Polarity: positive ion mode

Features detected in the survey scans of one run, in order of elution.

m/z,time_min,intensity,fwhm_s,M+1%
654.509,45.19,1.5e4,20,-
1118.765,45.19,7.4e3,18,-
188.020,45.23,2.0e4,23,-
615.489,45.23,1.7e4,43,-
376.021,45.23,1.3e4,65,-
188.021,45.23,1.2e4,20,-
609.239,45.23,9.0e3,23,-
309.997,45.26,2.5e4,25,-
1279.707,45.26,1.3e4,29,-
1218.772,45.26,1.1e4,35,-
223.521,45.26,9.2e3,25,-
938.592,45.29,2.5e4,48,-
933.634,45.29,1.4e4,92,-
235.165,45.29,1.3e4,27,-
591.498,45.32,1.7e4,37,-
389.111,45.32,8.8e3,35,-
613.495,45.36,1.3e4,62,-
1066.639,45.36,1.3e4,17,-
643.587,45.36,1.2e4,25,-
363.174,45.36,7.6e3,16,-
727.348,45.39,1.4e4,10,-
775.497,45.39,1.3e4,41,-
775.520,45.39,1.3e4,52,-
1102.621,45.39,1.0e4,56,-
788.617,45.39,9.9e3,17,-
613.504,45.39,9.8e3,41,-
304.644,45.39,8.9e3,31,-
775.555,45.39,7.3e3,19,-
561.851,45.39,4.7e3,18,-
1121.729,45.42,1.3e4,19,-
1125.761,45.42,9.9e3,20,-
937.566,45.42,7.6e3,43,-
554.156,45.42,6.6e3,54,-
379.047,45.42,4.6e3,14,-
470.357,45.45,1.9e4,35,-
954.646,45.45,1.3e4,64,-
405.208,45.45,6.7e3,20,-
811.441,45.49,7.5e3,21,-
363.181,45.52,1.1e4,66,-
1142.658,45.52,9.4e3,27,-
540.928,45.52,9.4e3,59,-
327.271,45.55,2.4e4,21,-
188.016,45.55,2.3e4,50,-
463.130,45.55,2.2e4,68,-
1125.726,45.55,8.1e3,23,-
810.956,45.55,7.1e3,27,-
378.017,45.58,8.6e3,37,-
1125.605,45.61,1.4e4,112,-
540.938,45.61,1.1e4,35,-
338.341,45.61,1.1e4,13,-
1125.756,45.61,7.1e3,13,-
188.018,45.65,2.6e4,58,-
345.282,45.65,1.8e4,44,-
981.972,45.65,1.3e4,13,-
810.454,45.65,9.6e3,71,-
610.208,45.65,7.6e3,14,-
309.997,45.68,2.9e4,57,-
654.508,45.68,8.3e3,21,-
375.946,45.68,6.1e3,10,-
266.232,45.71,2.5e4,17,-
1139.588,45.71,9.0e3,16,-
628.168,45.71,6.2e3,12,-
376.021,45.74,1.1e4,19,-
378.018,45.74,8.4e3,28,-
311.995,45.74,7.9e3,17,-
610.273,45.77,1.5e4,15,-
480.157,45.77,1.3e4,56,-
391.284,45.77,1.1e4,12,-
117.589,45.81,1.9e4,23,-
1124.722,45.87,2.3e4,23,-
235.165,45.90,1.5e4,29,-
818.914,45.90,1.1e4,17,-
223.521,45.93,1.0e4,19,-
728.332,45.93,5.9e3,25,-
1495.792,45.97,1.9e4,222,-
716.534,45.97,1.7e4,64,-
327.271,46.00,2.4e4,36,-
539.624,46.00,1.1e4,13,-
1139.616,46.00,9.8e3,44,-
304.645,46.00,9.1e3,30,-
1139.695,46.00,9.0e3,41,-
727.393,46.00,8.6e3,36,-
579.270,46.00,6.4e3,20,-
308.000,46.03,2.7e4,15,-
188.019,46.06,2.4e4,22,-
716.553,46.06,2.2e4,37,-
493.117,46.06,1.5e4,83,-
1066.641,46.06,1.2e4,15,-
562.320,46.06,1.0e4,128,-
235.186,46.06,6.3e3,13,-
716.584,46.09,1.0e4,26,-
380.040,46.12,1.8e4,28,-
266.232,46.15,2.6e4,49,-
189.015,46.18,1.7e4,39,-
377.047,46.18,1.3e4,41,-
727.379,46.18,1.1e4,73,-
1142.660,46.18,1.1e4,7,-
628.167,46.18,6.5e3,17,-
718.573,46.21,1.6e4,37,-
345.282,46.21,1.5e4,19,-
